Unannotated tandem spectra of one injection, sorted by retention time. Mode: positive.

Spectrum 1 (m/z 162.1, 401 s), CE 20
100.1: 29 | 72.1: 100

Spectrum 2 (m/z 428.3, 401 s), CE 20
394.3: 20 | 393.2: 84 | 314.3: 24 | 313.3: 100 | 239.2: 14 | 155.0: 54 | 95.1: 16

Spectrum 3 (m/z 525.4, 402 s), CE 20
525.4: 54 | 523.4: 38 | 522.4: 13 | 506.4: 8 | 185.1: 8 | 184.1: 100 | 105.1: 6 | 104.1: 91 | 86.1: 4

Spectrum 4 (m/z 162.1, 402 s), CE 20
145.0: 35 | 72.1: 100

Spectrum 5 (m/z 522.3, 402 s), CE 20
522.4: 46 | 520.3: 60 | 502.3: 3 | 185.1: 6 | 184.1: 100 | 105.1: 5 | 104.1: 79 | 86.1: 4

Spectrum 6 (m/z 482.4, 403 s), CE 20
482.4: 70 | 482.3: 62 | 480.4: 46 | 467.3: 13 | 466.3: 28 | 430.3: 20 | 413.3: 12 | 412.3: 46 | 337.3: 18 | 184.1: 50 | 104.1: 100

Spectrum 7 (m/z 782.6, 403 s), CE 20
782.6: 82 | 780.6: 11 | 184.1: 100

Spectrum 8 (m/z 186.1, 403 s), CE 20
128.1: 100 | 100.1: 41 | 70.1: 32

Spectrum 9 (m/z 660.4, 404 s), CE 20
431.3: 100

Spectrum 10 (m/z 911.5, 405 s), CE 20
911.4: 100 | 875.4: 10 | 749.4: 13 | 497.4: 9 | 496.3: 33

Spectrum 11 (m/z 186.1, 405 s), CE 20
128.1: 100 | 100.1: 48 | 70.1: 21

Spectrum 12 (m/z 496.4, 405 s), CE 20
496.3: 100 | 494.3: 3 | 478.3: 6 | 185.1: 5 | 184.1: 89 | 105.1: 4 | 104.1: 69 | 86.1: 4

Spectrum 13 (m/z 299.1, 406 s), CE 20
299.1: 100 | 271.2: 13 | 255.1: 25 | 136.1: 10

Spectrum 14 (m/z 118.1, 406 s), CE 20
72.1: 100

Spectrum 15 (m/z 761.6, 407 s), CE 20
761.6: 22 | 759.6: 75 | 758.6: 40 | 186.1: 3 | 185.1: 8 | 184.1: 100

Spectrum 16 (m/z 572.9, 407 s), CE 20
570.4: 92 | 565.9: 75 | 565.4: 100

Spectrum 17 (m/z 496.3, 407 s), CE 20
496.3: 100 | 494.3: 3 | 478.3: 7 | 185.1: 5 | 184.1: 90 | 105.1: 3 | 104.1: 72 | 86.1: 4

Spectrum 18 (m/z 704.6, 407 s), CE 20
704.6: 21 | 702.6: 6 | 701.6: 4 | 185.1: 7 | 184.1: 100

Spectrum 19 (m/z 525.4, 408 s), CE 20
525.4: 57 | 523.4: 33 | 522.4: 16 | 506.4: 7 | 185.1: 10 | 184.1: 100 | 105.1: 8 | 104.1: 95 | 86.1: 5

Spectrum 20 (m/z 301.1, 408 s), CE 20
301.1: 17 | 299.1: 100 | 271.2: 14 | 255.1: 38 | 227.1: 12

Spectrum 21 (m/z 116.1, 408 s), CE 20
72.1: 100

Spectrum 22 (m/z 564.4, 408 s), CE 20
104.1: 100

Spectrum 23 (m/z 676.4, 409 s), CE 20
676.6: 21 | 663.5: 7 | 185.1: 8 | 184.1: 100

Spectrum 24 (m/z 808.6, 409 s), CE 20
808.6: 54 | 806.6: 43 | 184.1: 100

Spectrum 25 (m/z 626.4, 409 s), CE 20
626.4: 24 | 620.9: 7 | 608.3: 11 | 450.3: 33 | 433.3: 14 | 432.3: 29 | 415.3: 27 | 414.3: 100

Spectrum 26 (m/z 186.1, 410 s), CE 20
129.1: 10 | 128.1: 100 | 100.1: 42 | 70.1: 18

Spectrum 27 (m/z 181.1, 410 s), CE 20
69.0: 100

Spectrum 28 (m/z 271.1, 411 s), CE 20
139.1: 100 | 122.0: 42

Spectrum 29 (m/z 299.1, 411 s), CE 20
299.1: 100 | 271.2: 18 | 255.1: 22 | 227.1: 11 | 136.1: 15

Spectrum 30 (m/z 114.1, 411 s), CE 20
114.1: 48 | 70.1: 100

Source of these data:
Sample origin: Homo sapiens
Acquired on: Bruker Impact II QqTOF
Preparation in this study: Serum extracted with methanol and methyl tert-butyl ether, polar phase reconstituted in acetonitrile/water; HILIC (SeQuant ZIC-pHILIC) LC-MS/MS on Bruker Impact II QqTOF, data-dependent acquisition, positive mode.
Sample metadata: method: HILIC; SeQuant ZIC-pHILIC Column; Bruker Impact II QqTOF; material: serum; clinical group: compensated NAFLD-related cirrhosis; chromatography: HILIC; SeQuant ZIC-pHILIC Column
Study: Cirrhosis-related metabolomics study
